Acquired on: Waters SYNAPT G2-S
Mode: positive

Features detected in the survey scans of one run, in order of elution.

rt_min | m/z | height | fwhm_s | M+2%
0.29 | 194.118 | 1.9e3 | 21 | -
0.37 | 217.105 | 1.6e3 | 16 | -
0.37 | 273.167 | 4.0e2 | 24 | -
0.43 | 376.123 | 2.2e3 | 13 | -
0.43 | 239.089 | 5.6e2 | 16 | -
0.57 | 144.993 | 2.0e3 | 29 | -
0.63 | 136.932 | 4.6e3 | 34 | -
0.71 | 111.056 | 4.7e3 | 21 | -
0.71 | 125.071 | 2.5e3 | 24 | -
0.71 | 119.090 | 6.4e2 | 53 | -
0.77 | 187.058 | 4.5e3 | 12 | -
0.77 | 314.085 | 4.5e3 | 24 | -
0.77 | 205.068 | 3.4e3 | 12 | -
0.77 | 227.064 | 3.0e3 | 12 | -
0.77 | 110.060 | 2.9e3 | 24 | -
0.77 | 332.095 | 2.4e3 | 24 | -
0.77 | 126.092 | 2.0e3 | 20 | -
0.77 | 274.092 | 2.0e3 | 17 | -
0.77 | 233.064 | 1.8e3 | 12 | -
0.77 | 159.077 | 1.7e3 | 12 | -
0.77 | 219.047 | 1.7e3 | 17 | -
0.77 | 189.074 | 1.6e3 | 12 | -
0.77 | 241.130 | 1.4e3 | 12 | -
0.77 | 176.067 | 1.2e3 | 17 | -
0.77 | 118.062 | 1.0e3 | 17 | -
0.77 | 291.068 | 6.2e2 | 17 | -
0.77 | 114.092 | 6.0e2 | 49 | -
0.85 | 158.913 | 3.8e3 | 17 | -
0.85 | 204.086 | 3.2e3 | 17 | -
0.85 | 142.939 | 2.3e3 | 20 | -
0.85 | 152.071 | 2.2e3 | 13 | -
0.85 | 269.124 | 1.6e3 | 17 | -
0.85 | 278.122 | 1.4e3 | 13 | -
0.85 | 189.124 | 1.1e3 | 17 | -
0.85 | 155.081 | 7.7e2 | 32 | -
0.85 | 228.086 | 7.3e2 | 25 | -
0.85 | 199.070 | 6.2e2 | 17 | -
0.91 | 265.086 | 3.0e3 | 12 | -
0.91 | 158.118 | 2.8e3 | 20 | -
0.91 | 226.069 | 2.5e3 | 12 | -
0.91 | 143.118 | 1.9e3 | 17 | -
0.91 | 233.114 | 1.5e3 | 20 | -
0.91 | 350.931 | 1.5e3 | 20 | -
0.91 | 155.046 | 1.5e3 | 20 | -
0.91 | 201.074 | 1.2e3 | 12 | -
0.91 | 245.077 | 1.0e3 | 12 | -
0.91 | 426.926 | 7.2e2 | 20 | -
0.99 | 141.041 | 6.5e3 | 15 | -
0.99 | 145.050 | 4.3e3 | 15 | -
0.99 | 181.072 | 4.2e3 | 20 | -
0.99 | 152.010 | 4.0e3 | 15 | -
0.99 | 339.069 | 3.9e3 | 15 | -
0.99 | 297.108 | 3.4e3 | 23 | -
0.99 | 173.056 | 3.2e3 | 20 | -
0.99 | 126.030 | 2.1e3 | 15 | -
0.99 | 399.009 | 1.8e3 | 15 | -
0.99 | 252.989 | 1.3e3 | 20 | -
0.99 | 244.131 | 1.0e3 | 20 | -
0.99 | 366.904 | 1.0e3 | 20 | -
0.99 | 210.060 | 6.2e2 | 15 | -
0.99 | 189.039 | 5.5e2 | 23 | -
1.05 | 282.120 | 5.7e3 | 20 | -
1.05 | 520.977 | 5.3e3 | 12 | -
1.05 | 212.008 | 4.5e3 | 16 | -
1.05 | 230.982 | 4.4e3 | 16 | -
1.05 | 180.000 | 4.4e3 | 16 | -
1.05 | 150.078 | 4.3e3 | 20 | -
1.05 | 393.982 | 4.2e3 | 16 | -
1.05 | 409.020 | 4.1e3 | 16 | -
1.05 | 404.997 | 3.5e3 | 16 | -
1.05 | 328.951 | 3.3e3 | 23 | -
1.05 | 407.030 | 3.1e3 | 16 | -
1.05 | 201.956 | 2.3e3 | 23 | -
1.05 | 444.989 | 2.3e3 | 25 | -
1.05 | 165.066 | 2.2e3 | 23 | -
1.05 | 190.120 | 2.1e3 | 16 | -
1.05 | 460.961 | 1.8e3 | 20 | -
1.05 | 111.008 | 1.7e3 | 25 | -
1.05 | 149.046 | 1.7e3 | 23 | -
1.05 | 341.048 | 1.3e3 | 28 | -
1.05 | 361.007 | 1.3e3 | 28 | -
1.05 | 218.048 | 1.2e3 | 15 | -
1.05 | 365.039 | 1.1e3 | 28 | -
1.05 | 287.980 | 1.1e3 | 25 | -
1.05 | 283.165 | 6.4e2 | 16 | -
1.05 | 414.982 | 5.7e2 | 20 | -
1.10 | 130.050 | 5.0e3 | 37 | -
1.10 | 276.144 | 5.0e3 | 25 | -
1.10 | 224.067 | 1.8e3 | 20 | -
1.10 | 346.124 | 1.7e3 | 20 | -
1.10 | 189.006 | 1.5e3 | 25 | -
1.10 | 186.992 | 1.5e3 | 20 | -
1.10 | 250.038 | 1.4e3 | 23 | -
1.10 | 124.992 | 1.4e3 | 20 | -
1.10 | 313.064 | 1.3e3 | 12 | -
1.10 | 186.021 | 1.3e3 | 28 | -
1.10 | 136.014 | 1.2e3 | 16 | -
1.10 | 317.019 | 1.1e3 | 23 | -
1.10 | 121.040 | 9.1e2 | 23 | -
1.10 | 261.009 | 6.2e2 | 20 | -
1.10 | 140.987 | 5.8e2 | 33 | -
1.10 | 240.123 | 5.3e2 | 20 | -
1.10 | 158.004 | 4.7e2 | 35 | -
1.18 | 202.119 | 4.4e3 | 20 | -
1.18 | 215.140 | 3.1e3 | 23 | -
1.18 | 157.014 | 2.9e3 | 16 | -
1.18 | 182.068 | 2.9e3 | 16 | -
1.18 | 212.054 | 2.0e3 | 20 | -
1.18 | 248.149 | 2.0e3 | 20 | -
1.18 | 197.006 | 1.8e3 | 20 | -
1.18 | 172.097 | 1.4e3 | 16 | -
1.18 | 240.095 | 1.3e3 | 12 | -
1.18 | 158.093 | 1.0e3 | 52 | -
1.18 | 311.074 | 9.7e2 | 23 | -
1.18 | 168.981 | 8.6e2 | 23 | -
1.18 | 183.064 | 5.9e2 | 28 | -
1.18 | 141.983 | 3.3e2 | 23 | -
1.24 | 362.084 | 5.1e3 | 25 | -
1.24 | 164.071 | 4.0e3 | 28 | -
1.24 | 247.108 | 3.4e3 | 25 | -
1.24 | 389.132 | 3.3e3 | 21 | -
1.24 | 165.055 | 3.3e3 | 28 | -
1.24 | 235.120 | 2.9e3 | 16 | -
1.24 | 123.045 | 2.4e3 | 28 | -
1.24 | 122.097 | 2.3e3 | 23 | -
1.24 | 231.145 | 2.2e3 | 13 | -
1.24 | 240.109 | 2.0e3 | 16 | -
1.24 | 116.107 | 2.0e3 | 23 | -
1.24 | 220.119 | 2.0e3 | 28 | -
1.24 | 119.050 | 1.9e3 | 28 | -
1.24 | 147.045 | 1.9e3 | 20 | -
1.24 | 349.139 | 1.6e3 | 21 | -
1.24 | 286.055 | 1.2e3 | 20 | -
1.24 | 230.081 | 1.2e3 | 20 | -
1.24 | 304.066 | 1.1e3 | 23 | -
1.24 | 350.123 | 9.6e2 | 25 | -
1.24 | 229.098 | 8.6e2 | 20 | -
1.24 | 110.009 | 6.8e2 | 48 | -
1.24 | 424.055 | 6.3e2 | 16 | -
1.24 | 195.026 | 5.8e2 | 16 | -
1.24 | 166.960 | 5.3e2 | 32 | -
1.32 | 204.135 | 6.2e3 | 21 | -
1.32 | 136.076 | 5.9e3 | 25 | -
1.32 | 204.064 | 2.7e3 | 16 | -
1.32 | 306.002 | 1.9e3 | 16 | -
1.32 | 101.060 | 1.9e3 | 25 | -
1.32 | 156.982 | 1.8e3 | 21 | -
1.32 | 198.075 | 1.7e3 | 16 | -
1.32 | 383.095 | 1.6e3 | 12 | -
1.32 | 230.187 | 1.6e3 | 16 | -
1.32 | 258.061 | 1.6e3 | 16 | -
1.32 | 276.072 | 1.3e3 | 16 | -
1.32 | 354.130 | 1.2e3 | 20 | -
1.32 | 322.077 | 1.2e3 | 20 | -
1.32 | 293.054 | 1.0e3 | 16 | -
1.32 | 227.078 | 1.0e3 | 16 | -
1.32 | 308.085 | 9.0e2 | 28 | -
1.32 | 281.075 | 8.9e2 | 20 | -
1.32 | 332.113 | 8.5e2 | 16 | -
1.32 | 116.976 | 6.5e2 | 43 | -
1.32 | 366.041 | 5.8e2 | 28 | -
1.32 | 148.061 | 5.4e2 | 16 | -
1.32 | 299.068 | 5.2e2 | 20 | -
1.32 | 243.160 | 5.2e2 | 20 | -
1.32 | 173.045 | 4.9e2 | 16 | -
1.32 | 199.181 | 4.1e2 | 45 | -
1.38 | 284.020 | 6.1e3 | 20 | -
1.38 | 230.012 | 3.8e3 | 16 | -
1.38 | 185.067 | 2.6e3 | 20 | -
1.38 | 100.076 | 2.5e3 | 64 | -
1.38 | 230.102 | 2.1e3 | 20 | -
1.38 | 142.098 | 1.6e3 | 16 | -
1.38 | 299.984 | 1.5e3 | 13 | -
1.38 | 273.976 | 1.4e3 | 16 | -
1.38 | 274.103 | 1.3e3 | 16 | -
1.38 | 288.118 | 1.1e3 | 20 | -
1.38 | 191.038 | 8.9e2 | 16 | -
1.38 | 164.108 | 7.8e2 | 20 | -
1.38 | 308.985 | 7.6e2 | 16 | -
1.38 | 113.024 | 3.5e2 | 20 | -
1.46 | 184.097 | 1.8e3 | 20 | -
1.46 | 168.030 | 1.5e3 | 15 | -
1.46 | 141.959 | 1.1e3 | 53 | -
1.46 | 236.017 | 9.0e2 | 15 | -
1.46 | 242.064 | 5.8e2 | 23 | -
1.51 | 261.098 | 4.4e3 | 16 | -
1.51 | 110.061 | 4.0e3 | 16 | -
1.51 | 137.060 | 3.4e3 | 16 | -
1.51 | 172.037 | 2.4e3 | 16 | -
1.51 | 185.092 | 2.0e3 | 16 | -
1.51 | 234.043 | 1.9e3 | 16 | -
1.51 | 300.108 | 1.6e3 | 15 | -
1.51 | 185.043 | 1.6e3 | 12 | -
1.51 | 143.002 | 1.4e3 | 20 | -
1.51 | 156.139 | 1.0e3 | 15 | -
1.51 | 161.096 | 5.1e2 | 33 | -
1.51 | 130.008 | 3.7e2 | 20 | -
1.57 | 160.134 | 4.7e3 | 12 | -
1.57 | 149.023 | 4.6e3 | 20 | -
1.57 | 410.039 | 3.4e3 | 12 | -
